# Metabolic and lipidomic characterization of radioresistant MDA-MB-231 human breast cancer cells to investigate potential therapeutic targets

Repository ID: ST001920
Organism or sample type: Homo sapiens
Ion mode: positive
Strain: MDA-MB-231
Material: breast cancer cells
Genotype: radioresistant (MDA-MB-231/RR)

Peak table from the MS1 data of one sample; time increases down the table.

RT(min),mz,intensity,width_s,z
1.35,616.9,3.5e4,0,1
1.35,630.8,3.4e4,1,1
1.35,579.1,3.3e4,1,1
1.35,563.1,3.3e4,0,1
1.35,578.7,3.2e4,1,1
1.35,632.9,3.2e4,0,1
1.35,598.6,3.2e4,0,-
1.35,577.0,3.2e4,1,1
1.35,614.8,3.1e4,2,1
1.35,824.6,3.1e4,1,1
1.35,823.6,3.1e4,0,-
1.35,594.5,3.1e4,1,1
1.35,612.7,3.1e4,1,1
1.35,626.9,3.1e4,1,1
1.35,631.1,3.0e4,2,1
1.35,608.8,3.0e4,1,-
1.35,600.6,2.9e4,0,-
1.35,601.1,2.8e4,1,1
1.35,833.0,2.8e4,2,1
1.35,609.9,2.8e4,1,-
1.35,617.3,2.8e4,0,-
1.35,608.6,2.8e4,1,1
1.35,608.2,2.7e4,0,1
1.35,671.6,2.6e4,1,-
1.35,614.4,2.6e4,1,-
1.35,833.6,2.5e4,0,1
1.35,600.1,2.5e4,0,-
1.35,817.0,2.5e4,3,-
1.35,894.9,2.5e4,1,1
1.35,614.1,2.5e4,0,-
1.35,599.2,2.5e4,1,-
1.35,633.3,2.5e4,0,-
1.35,814.7,2.4e4,1,1
1.35,593.5,2.4e4,1,-
1.35,834.7,2.4e4,1,-
1.35,592.9,2.4e4,1,-
1.35,782.4,2.4e4,1,1
1.35,616.1,2.3e4,3,-
1.35,598.2,2.3e4,0,-
1.35,797.1,2.3e4,0,1
1.35,629.2,2.3e4,1,-
1.35,593.8,2.3e4,1,-
1.35,628.8,2.3e4,0,-
1.35,611.5,2.3e4,3,-
1.35,609.6,2.3e4,1,-
1.35,796.9,2.2e4,1,1
1.35,663.2,2.2e4,1,1
1.35,896.3,2.2e4,1,-
1.35,631.5,2.1e4,1,-
1.35,840.9,2.1e4,1,1
1.35,648.1,2.1e4,1,1
1.35,599.6,2.1e4,1,-
1.35,815.7,2.1e4,1,-
1.35,564.3,2.0e4,1,-
1.35,594.2,2.0e4,1,-
1.35,537.0,2.0e4,2,-
1.35,504.6,1.9e4,1,1
1.35,643.2,1.9e4,1,-
1.35,618.2,1.9e4,3,-
1.35,839.1,1.9e4,2,1
1.35,592.1,1.9e4,2,-
1.35,780.4,1.9e4,1,1
1.35,624.8,1.9e4,1,-
1.35,627.3,1.8e4,1,-
1.35,606.9,1.8e4,1,1
1.35,629.6,1.8e4,1,-
1.35,647.1,1.8e4,1,-
1.35,799.1,1.8e4,1,-
1.35,591.3,1.8e4,1,-
1.35,590.8,1.8e4,2,-
1.35,685.2,1.7e4,1,-
1.35,626.6,1.7e4,1,-
1.35,703.5,1.7e4,1,-
1.35,649.5,1.7e4,1,-
1.35,619.2,1.7e4,1,-
1.35,597.2,1.7e4,1,-
1.35,677.2,1.7e4,3,1
1.35,831.2,1.6e4,1,-
1.35,622.9,1.6e4,1,-
1.35,625.8,1.6e4,3,-
1.35,579.5,1.6e4,2,-
1.35,646.5,1.6e4,1,-
1.35,818.5,3.5e4,1,-
1.35,784.7,3.4e4,1,-
1.35,816.4,3.2e4,1,-
1.35,985.3,3.2e4,1,1
1.35,761.0,3.2e4,3,-
1.35,800.1,3.1e4,1,-
1.35,1009.5,3.1e4,1,-
1.35,585.0,3.1e4,1,1
1.35,609.1,3.0e4,1,-
1.35,810.6,3.0e4,1,-
1.35,611.2,3.0e4,1,-
1.35,782.6,2.9e4,2,1
1.35,818.1,2.9e4,3,-
1.35,585.2,2.9e4,1,1
1.35,817.7,2.8e4,1,-
1.35,1009.8,2.8e4,1,-
1.35,817.3,2.8e4,3,-
1.35,822.8,2.7e4,1,-
1.35,1008.9,2.7e4,1,-
1.35,822.5,2.7e4,1,-
1.35,532.2,2.6e4,1,1
1.35,825.5,2.6e4,1,1
1.35,610.6,2.5e4,1,-
1.35,832.6,2.5e4,1,1
1.35,578.5,2.4e4,1,-
1.35,610.2,2.3e4,1,-
1.35,758.4,2.3e4,2,1
1.35,1042.4,2.3e4,1,-
1.35,592.5,2.3e4,1,-
1.35,774.7,2.3e4,1,1
1.35,808.5,2.2e4,1,-
1.35,815.2,2.2e4,1,-
1.35,1036.4,2.2e4,1,-
1.35,785.3,2.1e4,1,-
1.35,775.1,2.1e4,1,-
1.35,746.5,2.1e4,1,1
1.35,796.7,2.1e4,1,1
1.35,814.4,2.1e4,1,-
1.35,816.0,2.1e4,1,-
1.35,799.7,2.0e4,1,-
1.35,986.0,2.0e4,2,1
1.35,480.7,2.0e4,1,-
1.35,986.7,2.0e4,1,-
1.35,720.6,2.0e4,1,-
1.35,734.5,1.9e4,3,-
1.35,584.6,1.9e4,1,-
1.35,577.6,1.8e4,1,-
1.35,758.0,1.8e4,1,-
1.35,798.8,1.8e4,1,-
1.35,563.3,1.8e4,3,-
1.35,808.9,1.8e4,2,1
1.35,1035.3,1.8e4,1,-
1.35,1037.0,1.8e4,1,1
1.35,832.1,1.8e4,1,-
1.35,798.5,1.7e4,1,1
1.35,895.3,1.7e4,0,-
1.35,896.6,1.7e4,1,-
1.35,585.9,1.7e4,1,-
1.35,772.8,1.6e4,2,-
1.35,730.5,1.6e4,1,-
1.35,523.0,1.6e4,1,-
1.36,819.4,3.3e4,2,-
1.36,732.6,3.3e4,1,-
1.36,758.6,2.9e4,1,1
1.36,1009.2,2.6e4,1,-
1.36,825.2,1.9e4,3,1
1.36,985.5,1.7e4,2,-
1.36,791.1,3.6e4,1,1
1.36,806.2,3.3e4,1,-
1.36,806.5,3.3e4,1,1
1.36,792.0,2.9e4,2,1
1.36,763.9,2.9e4,1,-
1.36,762.4,2.9e4,1,-
1.36,821.6,2.7e4,3,-
1.36,1011.0,2.5e4,2,-
1.36,792.7,2.4e4,2,-
1.36,765.3,1.8e4,2,1
1.36,1039.6,1.8e4,3,-
1.37,808.0,2.1e4,3,-
1.37,1033.6,1.8e4,3,1
1.37,816.7,1.6e4,1,-
1.38,897.6,2.9e4,2,1
1.38,764.6,2.3e4,2,-
1.38,508.5,2.2e4,3,-
1.38,509.0,2.2e4,3,-
1.38,986.8,2.1e4,1,-
1.38,509.3,2.1e4,3,-
1.38,508.0,1.9e4,3,-
1.38,835.6,1.8e4,2,-
1.38,1037.3,1.8e4,3,-
1.38,734.2,1.8e4,3,-
1.38,510.1,1.8e4,3,-
1.38,509.7,1.8e4,3,-
1.38,1039.3,1.7e4,3,-
1.38,735.4,1.7e4,3,-
1.38,826.9,1.7e4,2,1
1.38,835.0,1.7e4,2,-
1.38,1043.0,1.7e4,1,1
1.38,836.0,1.6e4,3,-
1.39,733.2,1.8e4,2,-
1.44,585.9,2.5e4,2,-
1.44,816.4,3.5e4,2,-
1.44,816.1,3.4e4,2,-
1.44,824.3,3.1e4,2,1
1.44,805.5,3.0e4,2,1
1.44,532.0,3.0e4,3,1
1.44,985.0,2.9e4,1,-
1.44,817.5,2.9e4,1,-
1.44,758.9,2.9e4,2,-
1.44,592.8,2.8e4,1,-
1.44,895.7,2.8e4,2,1
1.44,595.3,2.7e4,2,1
1.44,1035.4,2.7e4,2,1
1.44,832.3,2.6e4,2,1
1.44,626.9,2.6e4,1,-
1.44,1036.0,2.6e4,2,1
1.44,774.9,2.6e4,2,1
1.44,609.3,2.6e4,2,-
1.44,831.9,2.5e4,2,-
1.44,578.9,2.5e4,2,1
1.44,798.8,2.4e4,1,1
1.44,815.3,2.3e4,2,-
1.44,720.5,2.3e4,1,1
1.44,608.9,2.3e4,2,-
1.44,809.3,2.2e4,2,-
1.44,823.4,2.2e4,1,-
1.44,823.9,2.2e4,2,-
1.44,1037.3,2.2e4,1,1
1.44,610.0,2.2e4,2,-
1.44,746.7,2.1e4,2,1
1.44,810.3,2.1e4,2,1
1.44,706.8,2.1e4,2,-
1.44,831.4,2.1e4,2,-
1.44,834.2,2.1e4,2,-
1.44,1168.3,2.1e4,2,-
1.44,896.0,2.0e4,2,1
1.44,590.9,2.0e4,2,-
1.44,611.9,2.0e4,1,-
1.44,759.3,1.9e4,2,-
1.44,625.4,1.9e4,1,-
1.44,720.2,1.9e4,2,-
1.44,821.6,1.9e4,2,-
1.44,608.5,1.9e4,2,-
1.44,633.0,1.8e4,2,1
1.44,843.0,1.8e4,2,1
1.44,768.4,1.8e4,2,-
1.44,797.1,1.8e4,2,-
1.44,593.4,1.8e4,1,-
1.44,1043.6,1.7e4,2,-
1.44,704.9,1.7e4,2,-
1.44,831.6,1.7e4,2,-
1.44,834.8,1.7e4,2,-
1.44,1043.1,1.7e4,2,-
1.44,791.3,1.6e4,2,-
1.44,894.7,1.6e4,2,-
1.44,849.3,1.6e4,1,-
1.44,792.4,1.6e4,3,-
1.45,585.4,3.3e4,3,1
1.45,746.4,2.9e4,2,1
1.45,832.8,2.4e4,2,-
1.45,821.3,2.3e4,2,1
1.45,576.5,2.0e4,2,1
1.45,627.3,1.7e4,2,-
1.45,811.0,1.7e4,2,-
1.45,1009.9,3.2e4,2,-
1.45,784.9,3.0e4,4,-
1.45,820.7,2.6e4,2,-
1.45,804.8,2.4e4,2,-
1.45,733.6,2.3e4,1,-
1.45,985.5,2.8e4,2,1
1.45,610.6,1.9e4,2,-
1.45,1033.3,1.8e4,4,-
1.45,533.2,1.8e4,2,1
1.45,756.5,1.7e4,2,1
1.45,593.8,1.6e4,2,-
1.45,611.6,1.6e4,3,-
1.45,1014.0,2.5e4,1,1
1.45,758.2,2.4e4,1,-
1.45,733.4,2.2e4,2,-
1.45,734.8,2.2e4,2,1
1.45,815.0,1.7e4,2,-
1.45,576.1,1.7e4,1,-
1.45,537.3,1.7e4,2,1
1.45,806.5,1.6e4,1,1
1.46,720.6,2.7e4,1,-
1.46,808.5,2.5e4,2,-
1.46,762.5,2.4e4,2,-
1.46,578.3,2.4e4,1,-
1.46,774.5,2.2e4,1,-
1.46,816.8,2.1e4,1,-
1.46,1034.5,2.1e4,3,-
1.46,833.0,2.0e4,1,1
1.46,610.3,1.9e4,2,-
1.46,799.1,1.9e4,2,-
1.46,836.7,1.9e4,3,1
1.46,608.6,1.8e4,1,-
1.46,609.5,1.8e4,2,-
1.46,613.1,1.8e4,2,-
1.46,815.7,1.8e4,2,-
1.46,584.6,1.7e4,2,-
1.46,835.0,1.7e4,1,-
1.46,601.1,1.6e4,2,1
1.46,814.4,1.6e4,1,-
1.46,592.5,1.6e4,2,-
1.46,784.5,3.4e4,2,1
1.46,1009.5,3.4e4,2,-
1.46,782.7,3.2e4,2,1
1.46,1010.1,3.1e4,1,-
1.46,585.1,2.8e4,2,-
1.46,594.9,2.7e4,2,1
1.46,809.6,2.7e4,1,1
1.46,785.5,2.7e4,1,-
1.46,734.5,2.6e4,1,1
1.46,824.9,2.4e4,1,-
1.46,576.9,2.3e4,1,-
1.46,759.6,2.3e4,2,-
1.46,808.9,2.2e4,2,-
1.46,508.8,2.1e4,4,-
1.46,586.2,1.9e4,2,1
1.46,595.7,1.9e4,1,-
1.46,841.1,1.8e4,1,1
1.46,1041.8,1.8e4,2,1
1.46,822.5,1.8e4,3,-
1.46,1042.5,1.8e4,1,-
1.46,796.3,1.7e4,5,-
1.46,504.6,1.7e4,2,-
1.46,894.9,1.7e4,2,-
1.46,832.5,1.7e4,3,-
1.46,826.3,1.7e4,2,-
1.46,824.5,1.7e4,2,-
1.46,577.2,1.7e4,2,-
1.46,1034.3,1.7e4,2,-
1.46,1042.1,1.6e4,1,-
1.46,833.5,1.6e4,1,-
1.46,782.4,2.9e4,3,1
1.46,563.3,2.8e4,2,1
1.46,578.6,2.6e4,2,-
1.46,822.8,2.5e4,2,1
1.46,817.6,2.5e4,4,-
1.46,775.3,2.3e4,5,-
1.46,820.4,2.1e4,1,-
1.46,985.3,2.0e4,1,1
1.46,1041.6,1.9e4,2,1
1.46,790.2,1.7e4,1,-
1.46,1008.2,1.6e4,1,-
1.46,796.7,1.6e4,2,-
1.46,790.9,1.6e4,2,-
1.48,595.1,3.4e4,2,-
1.48,895.2,3.4e4,2,-
1.48,822.9,3.3e4,1,1
1.48,627.2,3.2e4,0,-
1.48,578.7,3.2e4,2,-
1.48,616.9,3.1e4,0,-
1.48,594.0,3.1e4,1,-
1.48,609.5,2.9e4,0,-
1.48,822.6,2.9e4,1,-
1.48,593.1,2.8e4,0,-
1.48,897.1,2.8e4,1,1
1.48,609.9,2.8e4,1,-
1.48,610.3,2.8e4,1,-
1.48,612.6,2.7e4,2,-
1.48,598.8,2.7e4,1,1
1.48,826.0,2.7e4,3,-
1.48,592.7,2.7e4,1,-
1.48,608.1,2.6e4,1,-
1.48,625.1,2.6e4,1,-
1.48,593.6,2.5e4,1,-
1.48,562.7,2.5e4,2,-
1.48,630.7,2.5e4,1,1
1.48,831.9,2.4e4,1,1
1.48,799.3,2.4e4,1,-
1.48,834.3,2.4e4,2,-
1.48,615.0,2.4e4,2,-
1.48,822.2,2.4e4,1,-
1.48,631.0,2.3e4,0,1
1.48,615.5,2.3e4,0,-
1.48,641.1,2.3e4,0,-
1.48,613.1,2.3e4,1,-
1.48,1035.6,2.3e4,1,1
1.48,626.4,2.3e4,2,-
1.48,623.5,2.3e4,1,-
1.48,592.4,2.3e4,0,-
1.48,758.0,2.3e4,1,-
1.48,768.6,2.2e4,1,-
1.48,799.8,2.2e4,1,-
1.48,595.8,2.2e4,2,1
1.48,614.3,2.2e4,0,-
1.48,607.9,2.2e4,1,-
1.48,596.4,2.2e4,1,-
1.48,835.0,2.2e4,1,1
1.48,614.8,2.1e4,2,-
1.48,833.1,2.1e4,1,-
1.48,1015.9,2.1e4,1,-
1.48,622.6,2.1e4,1,-
1.48,830.4,2.1e4,1,1
1.48,598.5,2.1e4,1,-
1.48,607.0,2.1e4,0,-
1.48,630.2,2.0e4,1,-
1.48,840.5,2.0e4,1,1
1.48,774.4,2.0e4,1,-
1.48,627.7,2.0e4,1,-
1.48,825.7,2.0e4,1,-
1.48,590.6,2.0e4,1,-
1.48,626.8,2.0e4,0,-
1.48,798.6,1.9e4,1,-
1.48,1041.3,1.9e4,0,-
1.48,677.1,1.9e4,2,-
1.48,577.5,1.9e4,1,-
1.48,624.2,1.9e4,1,-
1.48,685.6,1.8e4,1,-
1.48,671.3,1.8e4,1,-
1.48,1043.1,1.8e4,1,-
1.48,647.1,1.8e4,2,1
1.48,606.4,1.8e4,1,-
1.48,671.1,1.8e4,1,-
1.48,796.6,1.8e4,2,1
1.48,633.0,1.8e4,0,-
1.48,842.5,1.8e4,1,-
